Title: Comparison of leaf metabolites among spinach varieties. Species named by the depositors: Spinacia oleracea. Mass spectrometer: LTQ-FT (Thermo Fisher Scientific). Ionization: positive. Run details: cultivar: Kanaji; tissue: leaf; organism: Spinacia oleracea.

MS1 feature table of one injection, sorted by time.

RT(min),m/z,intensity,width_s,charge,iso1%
45.75,650.439,1.9e4,18,-,-
45.75,786.526,4.3e3,14,-,-
45.78,810.880,1.3e4,140,-,-
45.78,601.443,4.7e3,18,-,-
45.81,188.020,5.7e3,34,-,-
45.81,394.325,4.9e3,23,-,-
45.84,553.261,7.8e3,26,-,-
45.84,143.118,6.2e3,28,-,-
45.87,723.517,6.3e3,26,-,-
45.90,376.031,1.8e4,35,-,-
45.90,392.294,8.9e3,25,-,-
45.90,1123.612,6.5e3,30,-,-
45.90,189.018,6.2e3,19,-,-
45.93,236.184,4.2e4,53,-,-
45.93,394.313,5.5e3,11,-,-
45.96,390.278,1.8e4,26,-,-
45.96,551.351,1.1e4,26,-,-
45.96,390.284,6.0e3,53,-,-
45.99,345.282,5.7e3,18,-,-
46.02,327.271,8.5e3,21,-,-
46.02,784.523,8.4e3,61,-,-
46.02,1393.860,7.2e3,16,-,-
46.02,778.523,6.7e3,26,-,-
46.02,789.481,6.0e3,35,-,-
46.05,142.097,1.5e4,12,-,-
46.05,188.019,8.2e3,19,-,-
46.05,810.939,6.1e3,28,-,-
46.05,380.025,5.4e3,44,-,-
46.08,608.267,7.2e3,28,-,-
46.08,392.287,5.1e3,7,-,-
46.08,758.535,3.4e3,14,-,-
46.14,266.232,1.5e4,9,-,-
46.17,541.281,2.0e4,37,-,-
46.17,676.418,1.2e4,11,-,-
46.17,610.268,6.5e3,42,-,-
46.17,143.118,6.0e3,14,-,-
46.17,666.604,5.4e3,11,-,-
46.17,778.554,4.3e3,23,-,-
46.19,470.357,1.1e4,18,-,-
46.19,390.279,1.1e4,19,-,-
